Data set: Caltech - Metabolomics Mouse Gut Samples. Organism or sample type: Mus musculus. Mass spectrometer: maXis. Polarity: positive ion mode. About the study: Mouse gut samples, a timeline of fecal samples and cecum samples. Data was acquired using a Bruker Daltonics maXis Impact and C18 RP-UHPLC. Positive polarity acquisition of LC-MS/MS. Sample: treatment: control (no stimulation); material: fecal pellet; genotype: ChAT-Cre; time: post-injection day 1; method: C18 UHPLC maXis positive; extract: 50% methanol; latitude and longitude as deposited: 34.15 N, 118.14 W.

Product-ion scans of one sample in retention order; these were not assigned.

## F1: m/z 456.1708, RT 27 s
262.1572 5
279.1774 9
360.2028 5
372.2030 5
390.2123 16
438.1586 9
456.1714 100

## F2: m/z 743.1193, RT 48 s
105.0680 10
106.0739 5
122.0941 16
622.0289 100
623.0335 20

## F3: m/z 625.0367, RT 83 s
393.9703 3
455.9855 2
475.9913 3
477.9895 5
540.0055 13
558.0162 4
622.0289 100
623.0315 18

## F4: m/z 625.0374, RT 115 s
393.9699 2
475.9945 3
477.9907 5
540.0069 11
558.0173 4
622.0292 100
623.0318 19

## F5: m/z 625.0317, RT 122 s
393.9712 2
455.9883 2
475.9952 2
477.9896 5
540.0059 12
558.0160 4
622.0292 100
623.0326 19

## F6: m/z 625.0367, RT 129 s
393.9694 3
475.9946 2
477.9891 5
540.0057 11
558.0190 4
622.0284 100
623.0312 19

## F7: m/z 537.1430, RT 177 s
86.0950 4
187.0058 14
205.0167 93
206.0174 6
223.0273 100
224.0307 7
241.0388 59
242.0410 8
259.0448 10
345.1644 4
371.0772 45
372.0818 6
373.0804 3
389.0901 19

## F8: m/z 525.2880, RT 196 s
120.0788 4
197.1314 4
525.2861 100

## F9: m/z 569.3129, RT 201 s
86.0958 3
136.0711 4
147.0715 3
187.1408 3
326.2099 3
569.3149 100

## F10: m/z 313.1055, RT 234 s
92.0486 15
108.0432 28
109.0448 4
127.0487 4
154.0577 6
155.0684 4
156.0097 36
156.0760 100
158.0038 5
173.0585 7
218.0227 15
219.0251 5
245.1038 10
311.0850 16

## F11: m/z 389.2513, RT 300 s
131.0841 5
173.1322 6
185.1393 5
355.2625 11
389.2517 100

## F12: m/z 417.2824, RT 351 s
107.0845 5
119.0836 30
120.0866 2
135.0778 4
417.2820 100

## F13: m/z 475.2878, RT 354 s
161.1294 1
417.2835 23
418.2844 8
419.2906 1
475.2879 100

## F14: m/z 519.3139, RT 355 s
461.3079 17
462.3109 5
519.3147 100

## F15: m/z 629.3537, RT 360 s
111.0050 2
207.0986 1
225.1094 11
226.1115 1
357.1467 2
365.2287 1
409.2227 1
427.2296 23
428.2331 6
429.2393 1
559.2720 3
567.3527 1
611.3380 1
629.3501 100

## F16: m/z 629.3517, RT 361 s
225.1089 14
357.1498 1
427.2310 21
428.2316 5
429.2319 2
489.2009 1
559.2755 2
591.2023 1
611.3356 1
629.3506 100

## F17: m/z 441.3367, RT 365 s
81.0688 5
109.0993 5
268.2646 17
299.2578 100
300.2608 11
301.2577 5

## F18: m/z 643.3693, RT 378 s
226.1144 5
427.2232 19
441.2448 13
643.3683 100

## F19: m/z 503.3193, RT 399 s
445.3134 17
446.3161 5
465.3353 1
503.3194 100

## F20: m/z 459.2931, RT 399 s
149.0967 1
217.1607 1
401.2859 15
402.2892 3
459.2938 100

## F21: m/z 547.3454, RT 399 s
489.3389 12
490.3461 3
547.3455 100

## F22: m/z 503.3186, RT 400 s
445.3119 30
446.3163 9
503.3196 100

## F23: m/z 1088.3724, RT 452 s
467.3515 72
468.3540 18
469.3527 3
643.9080 3
644.0097 100
645.0119 14

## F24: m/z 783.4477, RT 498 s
309.1632 6
409.2261 6
479.2684 5
511.2934 6
780.5710 5
781.5432 6
783.4507 100

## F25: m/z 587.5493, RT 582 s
585.4371 2
587.5486 100

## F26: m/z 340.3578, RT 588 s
88.0731 14
116.1073 11
135.1152 5
338.3484 5
340.3584 100

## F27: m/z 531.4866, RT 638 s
307.1119 4
318.7944 7
336.8044 3
354.8180 3
363.7890 5
379.8071 3
408.7933 7
426.7940 5
531.4861 100

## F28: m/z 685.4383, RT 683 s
559.5187 2
685.4361 100

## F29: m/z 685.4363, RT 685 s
559.5153 2
560.5167 1
685.4365 100

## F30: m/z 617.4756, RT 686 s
289.9418 3
356.9560 2
393.9707 6
413.9776 2
415.9734 4
475.9955 7
477.9851 7
540.0087 23
558.0225 7
559.5178 100
560.5211 40
561.5272 5
615.5768 4
617.4727 2

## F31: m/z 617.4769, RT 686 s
290.9263 4
331.9526 3
393.9706 5
413.9869 6
415.9718 5
455.9882 8
476.0009 6
477.9864 9
540.0064 29
558.0173 9
559.5176 100
560.5229 34
561.5273 10
615.5855 6

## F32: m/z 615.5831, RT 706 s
615.4415 2
615.5821 100

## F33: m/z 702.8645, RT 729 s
90.9759 4
158.9632 22
226.9509 100
227.9554 4
294.9377 6
362.9284 16
430.9121 7
